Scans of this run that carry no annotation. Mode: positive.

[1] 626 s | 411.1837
Mz:79.9895, intensity:9.5
Mz:80.9166, intensity:14.0
Mz:82.9143, intensity:9.3
Mz:123.0168, intensity:10.2
Mz:137.0304, intensity:21.5
Mz:148.9571, intensity:17.0
Mz:159.0171, intensity:8.1
Mz:177.0649, intensity:10.0
Mz:181.0605, intensity:21.9
Mz:183.0424, intensity:26.0
Mz:191.0722, intensity:8.8
Mz:193.0633, intensity:36.4
Mz:195.0833, intensity:11.1
Mz:196.0479, intensity:8.4
Mz:198.9384, intensity:9.5
Mz:204.9579, intensity:9.3
Mz:216.9027, intensity:8.6
Mz:217.9082, intensity:8.1
Mz:223.0774, intensity:15.8
Mz:237.0920, intensity:11.1
Mz:239.0739, intensity:9.1
Mz:272.9580, intensity:13.8
Mz:273.0727, intensity:8.1
Mz:276.0251, intensity:7.9
Mz:279.1463, intensity:9.1
Mz:295.1390, intensity:27.8
Mz:317.2018, intensity:8.1
Mz:343.2195, intensity:15.2
Mz:349.1945, intensity:8.1
Mz:353.1779, intensity:14.5
Mz:364.2425, intensity:10.9
Mz:367.2482, intensity:10.0
Mz:372.9568, intensity:10.4
Mz:409.1790, intensity:26.0
Mz:409.2124, intensity:100.0
Mz:411.1884, intensity:32.3

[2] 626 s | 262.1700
Mz:90.9451, intensity:48.7
Mz:154.9569, intensity:15.6
Mz:160.0642, intensity:22.7
Mz:161.1001, intensity:30.5
Mz:163.0866, intensity:22.1
Mz:173.0318, intensity:24.0
Mz:182.0315, intensity:17.5
Mz:203.0873, intensity:13.6
Mz:204.9689, intensity:23.4
Mz:205.0273, intensity:55.8
Mz:205.0620, intensity:20.8
Mz:214.2050, intensity:24.7
Mz:221.0551, intensity:22.7
Mz:222.0663, intensity:29.2
Mz:222.9525, intensity:26.0
Mz:223.0763, intensity:34.4
Mz:235.0911, intensity:24.7
Mz:243.0444, intensity:22.7
Mz:243.1472, intensity:29.2
Mz:244.1147, intensity:16.2
Mz:260.3031, intensity:10.4
Mz:262.1711, intensity:100.0

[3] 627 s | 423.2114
Mz:90.9456, intensity:25.9
Mz:123.0906, intensity:13.6
Mz:132.9623, intensity:14.2
Mz:137.0321, intensity:26.5
Mz:155.0148, intensity:14.9
Mz:164.0586, intensity:14.9
Mz:179.0503, intensity:29.1
Mz:180.0518, intensity:13.6
Mz:195.0799, intensity:27.8
Mz:200.9348, intensity:15.5
Mz:209.0630, intensity:18.1
Mz:216.9041, intensity:48.9
Mz:218.9041, intensity:28.2
Mz:219.1175, intensity:25.9
Mz:222.0816, intensity:13.6
Mz:223.0782, intensity:33.7
Mz:226.9351, intensity:53.1
Mz:235.1107, intensity:22.3
Mz:237.0913, intensity:42.1
Mz:239.0669, intensity:13.9
Mz:251.1209, intensity:14.2
Mz:255.0473, intensity:20.1
Mz:263.1056, intensity:19.4
Mz:294.1535, intensity:15.9
Mz:295.1419, intensity:27.5
Mz:336.9935, intensity:13.6
Mz:337.2021, intensity:13.9
Mz:351.1611, intensity:13.6
Mz:354.9680, intensity:17.2
Mz:355.1677, intensity:24.9
Mz:357.1416, intensity:34.9
Mz:363.1687, intensity:20.1
Mz:364.1751, intensity:16.5
Mz:365.1412, intensity:21.7
Mz:421.2085, intensity:100.0
Mz:421.2500, intensity:65.4

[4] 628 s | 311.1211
Mz:90.9468, intensity:39.1
Mz:110.9763, intensity:24.6
Mz:123.0145, intensity:19.3
Mz:124.0251, intensity:18.4
Mz:125.0699, intensity:16.9
Mz:126.9539, intensity:15.9
Mz:138.0364, intensity:25.6
Mz:142.9159, intensity:28.5
Mz:160.0638, intensity:16.4
Mz:165.0194, intensity:15.0
Mz:169.0247, intensity:16.4
Mz:175.0145, intensity:55.1
Mz:176.0157, intensity:16.4
Mz:179.0432, intensity:40.6
Mz:181.0264, intensity:17.9
Mz:181.0602, intensity:27.1
Mz:183.0400, intensity:27.5
Mz:195.0773, intensity:15.9
Mz:196.9698, intensity:19.3
Mz:213.1007, intensity:16.4
Mz:221.1174, intensity:20.3
Mz:223.0369, intensity:15.5
Mz:237.0927, intensity:29.5
Mz:240.9982, intensity:14.5
Mz:243.1051, intensity:14.5
Mz:243.9297, intensity:24.6
Mz:251.0760, intensity:19.3
Mz:251.1112, intensity:30.4
Mz:251.1632, intensity:17.4
Mz:268.0503, intensity:18.4
Mz:268.2814, intensity:21.3
Mz:273.1669, intensity:20.8
Mz:293.2729, intensity:20.8
Mz:309.1222, intensity:100.0
Mz:309.1559, intensity:65.7
Mz:309.3041, intensity:22.7

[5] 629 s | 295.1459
Mz:80.9178, intensity:9.3
Mz:82.0412, intensity:8.1
Mz:90.9456, intensity:99.8
Mz:91.9485, intensity:6.6
Mz:119.0598, intensity:7.9
Mz:124.0245, intensity:9.3
Mz:139.0090, intensity:8.6
Mz:153.0621, intensity:8.4
Mz:156.1513, intensity:8.6
Mz:158.9423, intensity:100.0
Mz:159.9474, intensity:21.4
Mz:169.0300, intensity:9.0
Mz:177.0670, intensity:26.4
Mz:178.0751, intensity:10.4
Mz:179.0482, intensity:24.5
Mz:179.0806, intensity:18.1
Mz:181.0744, intensity:8.4
Mz:191.0162, intensity:8.8
Mz:191.0881, intensity:7.7
Mz:195.0819, intensity:13.2
Mz:206.1367, intensity:8.6
Mz:207.0484, intensity:9.7
Mz:221.0242, intensity:7.5
Mz:221.0963, intensity:26.0
Mz:226.9374, intensity:73.4
Mz:229.0884, intensity:10.6
Mz:235.0838, intensity:7.0
Mz:235.1140, intensity:7.5
Mz:236.1116, intensity:7.0
Mz:237.0946, intensity:16.1
Mz:238.0959, intensity:27.1
Mz:254.2709, intensity:9.0
Mz:293.0868, intensity:7.3
Mz:293.1220, intensity:27.3
Mz:293.1633, intensity:41.2
Mz:293.1948, intensity:27.5

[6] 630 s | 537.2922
Mz:90.9468, intensity:63.7
Mz:97.0426, intensity:44.3
Mz:102.9889, intensity:56.8
Mz:151.0824, intensity:55.7
Mz:158.9288, intensity:47.8
Mz:193.0657, intensity:84.1
Mz:216.9110, intensity:46.6
Mz:222.9588, intensity:46.6
Mz:223.1091, intensity:45.5
Mz:226.9369, intensity:58.0
Mz:227.0088, intensity:54.6
Mz:228.9492, intensity:51.1
Mz:237.0956, intensity:61.4
Mz:240.2605, intensity:50.0
Mz:269.0770, intensity:47.8
Mz:279.1414, intensity:46.6
Mz:280.1448, intensity:55.7
Mz:282.2750, intensity:70.5
Mz:295.1004, intensity:53.4
Mz:299.1888, intensity:55.7
Mz:299.3077, intensity:44.3
Mz:335.1328, intensity:53.4
Mz:335.1760, intensity:50.0
Mz:342.3040, intensity:56.8
Mz:391.2719, intensity:47.8
Mz:402.8834, intensity:45.5
Mz:411.2685, intensity:51.1
Mz:451.2883, intensity:61.4
Mz:469.2304, intensity:100.0
Mz:478.2449, intensity:50.0
Mz:491.0493, intensity:62.5
Mz:491.3359, intensity:50.0
Mz:534.3698, intensity:48.9
Mz:535.1982, intensity:75.0
Mz:535.2401, intensity:81.8
Mz:535.2980, intensity:88.7

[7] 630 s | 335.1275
Mz:90.9445, intensity:21.4
Mz:111.0951, intensity:19.7
Mz:113.0249, intensity:22.0
Mz:117.9331, intensity:34.7
Mz:123.0529, intensity:34.7
Mz:132.9631, intensity:20.8
Mz:162.0128, intensity:26.6
Mz:164.9903, intensity:19.7
Mz:165.0632, intensity:19.7
Mz:167.9034, intensity:20.2
Mz:169.0656, intensity:21.4
Mz:178.0735, intensity:20.8
Mz:179.0836, intensity:20.2
Mz:183.0420, intensity:22.5
Mz:188.9941, intensity:22.0
Mz:195.0712, intensity:25.4
Mz:200.9343, intensity:22.5
Mz:219.0840, intensity:42.2
Mz:222.0663, intensity:23.1
Mz:223.0762, intensity:34.1
Mz:259.0780, intensity:20.2
Mz:262.0247, intensity:22.5
Mz:265.1545, intensity:22.5
Mz:268.0772, intensity:24.3
Mz:268.1012, intensity:20.2
Mz:269.0596, intensity:43.4
Mz:269.1255, intensity:30.6
Mz:273.2023, intensity:22.5
Mz:277.1269, intensity:31.8
Mz:279.0891, intensity:19.7
Mz:279.1445, intensity:74.0
Mz:287.1085, intensity:23.7
Mz:318.9443, intensity:20.2
Mz:333.1502, intensity:100.0
Mz:333.2361, intensity:40.5
Mz:333.3063, intensity:20.8

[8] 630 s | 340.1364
Mz:80.9151, intensity:24.3
Mz:83.0558, intensity:16.4
Mz:96.0511, intensity:8.4
Mz:97.0715, intensity:26.0
Mz:98.8891, intensity:9.4
Mz:100.0417, intensity:8.9
Mz:111.0895, intensity:10.8
Mz:125.0017, intensity:11.3
Mz:126.9474, intensity:8.0
Mz:137.0325, intensity:16.1
Mz:138.0457, intensity:11.1
Mz:142.0991, intensity:10.1
Mz:146.9785, intensity:10.6
Mz:151.0497, intensity:9.4
Mz:177.0715, intensity:11.1
Mz:179.0413, intensity:8.4
Mz:183.0448, intensity:8.0
Mz:184.8613, intensity:11.6
Mz:191.0499, intensity:8.4
Mz:193.0674, intensity:9.6
Mz:207.0793, intensity:8.7
Mz:221.0674, intensity:10.8
Mz:226.9345, intensity:7.7
Mz:227.0104, intensity:10.6
Mz:247.2402, intensity:8.4
Mz:252.9644, intensity:9.6
Mz:269.0953, intensity:10.4
Mz:279.1165, intensity:8.7
Mz:293.0846, intensity:8.4
Mz:296.3146, intensity:9.6
Mz:298.2619, intensity:7.7
Mz:317.9772, intensity:11.1
Mz:321.3103, intensity:10.8
Mz:322.3077, intensity:8.2
Mz:338.1793, intensity:8.9
Mz:338.3339, intensity:100.0

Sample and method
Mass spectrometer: maXis
Run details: run type: blank
Study: 20200205 FecalKit LCMS Evaluation
Accession: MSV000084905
